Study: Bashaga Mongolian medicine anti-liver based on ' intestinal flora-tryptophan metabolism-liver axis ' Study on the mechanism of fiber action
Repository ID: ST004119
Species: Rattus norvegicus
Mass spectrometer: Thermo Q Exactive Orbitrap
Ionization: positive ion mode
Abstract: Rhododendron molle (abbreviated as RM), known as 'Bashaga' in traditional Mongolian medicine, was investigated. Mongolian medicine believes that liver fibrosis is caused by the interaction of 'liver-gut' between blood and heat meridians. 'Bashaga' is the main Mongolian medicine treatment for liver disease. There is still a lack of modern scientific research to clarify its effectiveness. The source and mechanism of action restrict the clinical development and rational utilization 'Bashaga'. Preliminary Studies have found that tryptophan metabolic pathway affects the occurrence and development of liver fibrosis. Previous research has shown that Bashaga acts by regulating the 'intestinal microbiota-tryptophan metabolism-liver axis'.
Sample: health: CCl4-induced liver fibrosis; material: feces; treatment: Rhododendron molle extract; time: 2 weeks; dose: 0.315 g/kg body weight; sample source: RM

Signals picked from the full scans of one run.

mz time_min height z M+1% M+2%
259.8942 2.53 1.1e6 - - -
115.9644 2.53 1.1e6 - - -
283.1400 2.53 1.0e6 - - -
176.9594 2.53 9.8e5 - - -
131.9299 2.53 9.8e5 - - -
125.9643 2.53 8.4e5 - - -
116.9722 2.53 8.4e5 - - -
223.9883 2.53 8.2e5 - - -
180.9898 2.53 7.9e5 - - -
146.9614 2.53 7.6e5 - - -
140.9958 2.53 7.5e5 - - -
158.9489 2.53 7.4e5 - - -
114.9566 2.53 6.9e5 - - -
128.1072 2.53 6.9e5 - - -
186.9809 2.53 6.2e5 - - -
112.9672 2.53 5.7e5 - - -
176.9719 2.53 5.7e5 - - -
186.9563 2.53 5.3e5 - - -
109.0764 2.53 4.8e5 - - -
125.9864 2.53 4.4e5 - - -
199.9753 2.53 4.2e5 - - -
129.9791 2.53 3.9e5 - - -
142.9558 2.53 3.6e5 - - -
142.9912 2.53 3.1e5 - - -
281.8755 2.53 3.0e5 - - -
330.8945 2.53 3.0e5 - - -
172.9564 2.53 3.0e5 - - -
249.9828 2.53 2.8e5 - - -
118.9676 2.53 2.8e5 - - -
112.9562 2.53 2.8e5 - - -
179.9715 2.53 2.7e5 - - -
135.0276 2.53 2.6e5 - - -
231.8991 2.53 2.6e5 - - -
161.9732 2.53 2.5e5 - - -
187.9640 2.53 2.5e5 - - -
113.9598 2.53 2.5e5 - - -
116.9519 2.53 2.4e5 - - -
151.9375 2.53 2.4e5 - - -
167.4628 2.53 2.3e5 - - -
254.8886 2.53 2.1e5 - - -
202.9511 2.53 2.1e5 - - -
258.8860 2.53 2.0e5 - - -
282.9101 2.53 1.9e5 - - -
121.0399 2.57 1.6e6 - - -
244.9854 2.57 1.1e6 - - -
127.0504 2.57 6.5e5 - - -
337.1590 2.57 2.1e5 - - -
280.1753 2.60 5.4e5 - - -
190.1186 2.60 4.0e5 - - -
102.0918 2.60 2.4e5 - - -
171.1492 2.64 2.1e6 - - -
143.9591 2.64 1.5e6 - - -
118.1229 2.64 6.3e5 - - -
295.8705 2.64 1.9e5 - - -
250.1549 2.71 2.0e6 - - -
154.0247 2.71 1.8e6 - - -
331.1609 2.71 1.2e6 - - -
187.1078 2.71 1.1e6 - - -
163.0615 2.71 8.7e5 - - -
266.0883 2.71 8.7e5 - - -
703.2753 2.71 6.0e5 - - -
122.0603 2.71 3.0e5 - - -
156.0655 2.74 2.5e6 - - -
247.1288 2.74 2.5e6 - - -
234.1335 2.74 2.4e6 - - -
188.0917 2.74 2.3e6 - - -
223.1077 2.74 2.3e6 - - -
186.0761 2.74 2.2e6 - - -
272.1240 2.74 2.1e6 1 29 -
130.0500 2.74 2.1e6 - - -
257.1494 2.74 1.8e6 - - -
188.1281 2.74 1.7e6 - - -
152.0707 2.74 1.7e6 - - -
213.1234 2.74 1.7e6 - - -
245.1496 2.74 1.6e6 - - -
146.1176 2.74 1.6e6 - - -
273.1444 2.74 1.6e6 - - -
231.1338 2.74 1.6e6 - - -
248.1491 2.74 1.6e6 - - -
329.1705 2.74 1.6e6 - - -
297.1444 2.74 1.6e6 - - -
296.0988 2.74 1.6e6 - - -
274.1032 2.74 1.5e6 - - -
144.1019 2.74 1.5e6 - - -
301.1504 2.74 1.5e6 - - -
214.1437 2.74 1.5e6 - - -
291.1549 2.74 1.4e6 - - -
283.1289 2.74 1.3e6 - - -
202.1438 2.74 1.3e6 - - -
304.1502 2.74 1.3e6 - - -
274.1396 2.74 1.3e6 - - -
224.0916 2.74 1.3e6 - - -
174.0762 2.74 1.3e6 - - -
171.1128 2.74 1.3e6 - - -
186.1125 2.74 1.2e6 - - -
362.1919 2.74 1.2e6 - - -
215.1027 2.74 1.2e6 - - -
243.1339 2.74 1.2e6 - - -
268.0928 2.74 1.1e6 - - -
217.1182 2.74 1.1e6 - - -
190.1074 2.74 1.1e6 - - -
186.1237 2.74 1.1e6 - - -
286.1285 2.74 1.1e6 - - -
275.1600 2.74 1.1e6 - - -
200.1281 2.74 1.1e6 - - -
289.1394 2.74 1.0e6 - - -
278.1244 2.74 1.0e6 - - -
226.1186 2.74 1.0e6 - - -
114.0553 2.74 9.9e5 - - -
260.1969 2.74 9.7e5 - - -
245.1132 2.74 9.7e5 - - -
218.1134 2.74 9.5e5 - - -
211.1078 2.74 9.5e5 - - -
302.1345 2.74 9.1e5 - - -
303.1186 2.74 9.0e5 - - -
254.1134 2.74 8.7e5 - - -
276.1341 2.74 8.7e5 - - -
246.1237 2.74 8.6e5 - - -
315.1548 2.74 8.5e5 - - -
226.0709 2.74 8.4e5 - - -
201.1233 2.74 8.4e5 - - -
268.1293 2.74 8.2e5 - - -
371.1810 2.74 8.0e5 - - -
268.1041 2.74 8.0e5 - - -
282.1335 2.74 7.9e5 - - -
138.0430 2.74 7.7e5 - - -
167.0697 2.74 7.6e5 - - -
320.1449 2.74 7.1e5 - - -
247.1651 2.74 7.0e5 - - -
288.1554 2.74 6.9e5 - - -
232.1179 2.74 6.7e5 - - -
245.1606 2.74 6.5e5 - - -
256.0926 2.74 6.4e5 - - -
234.0981 2.74 6.3e5 - - -
185.1286 2.74 6.3e5 - - -
303.1549 2.74 6.2e5 - - -
172.0968 2.74 6.0e5 - - -
134.0602 2.74 5.8e5 - - -
175.1078 2.74 5.7e5 - - -
150.0775 2.74 5.7e5 - - -
224.1392 2.74 5.6e5 - - -
276.1441 2.74 5.5e5 - - -
218.1022 2.74 5.5e5 - - -
317.1704 2.74 5.4e5 - - -
268.1179 2.74 5.4e5 - - -
275.1237 2.74 5.2e5 - - -
318.1551 2.74 5.1e5 - - -
243.1702 2.74 5.1e5 - - -
228.0978 2.74 5.0e5 - - -
127.0392 2.74 5.0e5 - - -
312.1551 2.74 4.9e5 - - -
316.1502 2.74 4.6e5 - - -
201.0870 2.74 4.5e5 - - -
318.1658 2.74 4.5e5 - - -
236.1129 2.74 4.4e5 - - -
222.0873 2.74 4.3e5 - - -
142.0863 2.74 4.1e5 - - -
182.0924 2.74 4.0e5 - - -
157.0972 2.74 3.7e5 - - -
175.1191 2.74 3.6e5 - - -
274.0920 2.74 3.5e5 - - -
294.1448 2.74 3.4e5 - - -
110.0605 2.74 2.8e5 - - -
310.1494 2.74 2.6e5 - - -
125.0712 2.74 2.4e5 - - -
227.1389 2.78 2.5e6 - - -
252.1090 2.78 2.3e6 - - -
240.0866 2.78 2.2e6 - - -
138.0550 2.78 2.2e6 - - -
121.0650 2.78 2.1e6 - - -
244.1291 2.78 1.7e6 - - -
294.1181 2.78 1.7e6 - - -
195.1129 2.78 1.6e6 - - -
313.1756 2.78 1.4e6 - - -
218.1387 2.78 1.4e6 - - -
285.1445 2.78 1.3e6 - - -
242.1023 2.78 1.3e6 - - -
300.1916 2.78 1.2e6 - - -
242.1134 2.78 1.2e6 - - -
212.1029 2.78 1.1e6 - - -
221.1285 2.78 1.0e6 - - -
199.1077 2.78 1.0e6 - - -
160.1442 2.78 1.0e6 - - -
286.1396 2.78 1.0e6 - - -
342.1658 2.78 1.0e6 - - -
172.1332 2.78 9.7e5 - - -
298.1760 2.78 9.5e5 - - -
198.0762 2.78 9.4e5 - - -
271.1290 2.78 9.1e5 - - -
314.1709 2.78 9.0e5 - - -
227.1026 2.78 8.8e5 - - -
287.1238 2.78 8.8e5 - - -
181.0972 2.78 8.7e5 - - -
126.0552 2.78 8.7e5 - - -
128.0708 2.78 8.5e5 - - -
257.1132 2.78 8.3e5 - - -
300.1444 2.78 8.1e5 - - -
270.1336 2.78 7.6e5 - - -
219.1340 2.78 7.6e5 - - -
287.1600 2.78 7.5e5 - - -
